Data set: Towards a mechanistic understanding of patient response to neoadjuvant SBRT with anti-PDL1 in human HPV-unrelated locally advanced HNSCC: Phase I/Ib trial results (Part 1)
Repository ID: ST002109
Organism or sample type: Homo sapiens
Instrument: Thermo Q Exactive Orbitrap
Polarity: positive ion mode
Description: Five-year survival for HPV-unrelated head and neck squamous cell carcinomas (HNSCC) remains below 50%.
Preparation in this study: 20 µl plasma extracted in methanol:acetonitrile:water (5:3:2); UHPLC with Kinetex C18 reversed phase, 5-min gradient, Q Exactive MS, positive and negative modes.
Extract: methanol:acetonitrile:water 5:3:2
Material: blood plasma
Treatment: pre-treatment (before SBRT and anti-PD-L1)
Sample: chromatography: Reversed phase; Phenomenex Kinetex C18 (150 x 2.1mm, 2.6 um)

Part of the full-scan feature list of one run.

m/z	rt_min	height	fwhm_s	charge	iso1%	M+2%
263.056	0.62	9.1e4	2	-	-	-
559.131	0.63	2.5e5	6	1	48	-
165.988	0.63	2.3e5	2	-	-	-
285.988	0.63	2.1e5	1	-	-	-
189.134	0.63	1.9e5	2	-	-	-
486.113	0.63	1.2e5	3	-	-	-
339.027	0.63	2.4e5	1	-	-	-
192.999	0.63	1.9e5	4	-	-	-
236.041	0.64	2.8e5	2	-	-	-
192.024	0.64	2.6e5	3	-	-	-
185.960	0.64	2.6e5	2	-	-	-
265.023	0.64	2.2e5	3	-	-	-
116.993	0.64	2.1e5	1	-	-	-
308.954	0.64	1.8e5	2	-	-	-
384.973	0.64	1.7e5	1	-	-	-
298.052	0.64	1.5e5	5	-	-	-
264.973	0.64	2.8e5	1	-	-	-
306.957	0.64	2.8e5	2	-	-	-
284.995	0.64	1.6e5	5	-	-	-
306.977	0.64	1.0e5	4	-	-	-
116.774	0.65	2.5e5	1	-	-	-
298.101	0.65	2.4e5	2	-	-	-
214.059	0.65	2.4e5	3	-	-	-
214.836	0.65	2.4e5	3	-	-	-
376.928	0.65	2.2e5	2	-	-	-
154.880	0.65	1.9e5	3	-	-	-
157.061	0.65	1.8e5	6	-	-	-
378.925	0.65	1.7e5	2	-	-	-
256.820	0.65	1.6e5	3	-	-	-
325.055	0.65	1.0e5	2	-	-	-
156.878	0.65	1.0e5	2	-	-	-
80.050	0.65	2.3e5	2	-	-	-
171.063	0.65	2.0e5	2	-	-	-
143.081	0.65	1.9e5	3	-	-	-
365.105	0.65	1.4e5	3	-	-	-
200.859	0.65	8.3e4	2	-	-	-
250.973	0.66	2.8e5	1	-	-	-
157.097	0.66	2.4e5	2	-	-	-
276.144	0.66	2.4e5	1	-	-	-
284.003	0.66	2.4e5	1	-	-	-
172.133	0.66	2.2e5	1	-	-	-
214.051	0.66	2.0e5	2	-	-	-
144.992	0.66	1.7e5	2	-	-	-
100.029	0.66	1.5e5	3	-	-	-
87.094	0.66	1.3e5	2	-	-	-
283.027	0.66	1.3e5	2	-	-	-
227.064	0.66	1.3e5	3	-	-	-
309.130	0.66	2.7e5	4	-	-	-
114.055	0.66	2.7e5	22	-	-	-
181.008	0.66	2.6e5	2	-	-	-
227.079	0.66	2.6e5	2	-	-	-
188.035	0.66	2.5e5	1	-	-	-
219.047	0.66	2.5e5	3	-	-	-
319.004	0.66	2.4e5	2	-	-	-
178.134	0.66	2.4e5	2	-	-	-
115.039	0.66	2.4e5	67	-	-	-
149.060	0.66	1.9e5	2	-	-	-
254.823	0.66	1.9e5	3	-	-	-
154.990	0.66	1.6e5	3	-	-	-
182.985	0.66	1.6e5	2	-	-	-
170.042	0.66	1.4e5	3	-	-	-
178.086	0.66	1.3e5	2	-	-	-
272.794	0.66	1.3e5	3	-	-	-
100.113	0.66	1.2e5	2	-	-	-
157.084	0.66	1.2e5	2	-	-	-
231.074	0.66	1.2e5	2	-	-	-
115.076	0.66	1.1e5	15	-	-	-
113.964	0.66	1.1e5	3	-	-	-
370.073	0.66	1.1e5	4	-	-	-
91.024	0.66	1.0e5	2	-	-	-
199.046	0.66	9.8e4	4	-	-	-
158.081	0.66	9.8e4	61	-	-	-
610.183	0.66	9.7e4	5	-	-	-
115.051	0.66	9.6e4	3	-	-	-
140.903	0.67	2.8e5	2	-	-	-
199.991	0.67	2.8e5	2	-	-	-
263.013	0.67	2.6e5	5	-	-	-
111.537	0.67	2.6e5	3	-	-	-
234.024	0.67	2.2e5	2	-	-	-
97.534	0.67	1.8e5	2	-	-	-
279.056	0.67	1.8e5	2	-	-	-
129.055	0.67	1.6e5	19	-	-	-
152.071	0.67	1.6e5	10	-	-	-
193.983	0.67	1.5e5	2	-	-	-
158.012	0.67	1.2e5	2	-	-	-
111.021	0.67	1.1e5	2	-	-	-
243.027	0.67	8.5e4	3	-	-	-
110.020	0.67	1.7e5	4	-	-	-
69.046	0.67	1.4e5	68	-	-	-
124.076	0.67	8.5e4	37	-	-	-
149.081	0.67	7.5e4	2	-	-	-
171.076	0.68	2.7e5	6	-	-	-
238.862	0.68	1.9e5	2	-	-	-
310.999	0.68	1.7e5	2	-	-	-
196.878	0.68	1.6e5	2	-	-	-
380.970	0.68	1.5e5	1	-	-	-
154.050	0.68	1.5e5	5	-	-	-
200.907	0.68	1.4e5	2	-	-	-
332.958	0.68	1.4e5	2	-	-	-
258.865	0.68	1.3e5	1	-	-	-
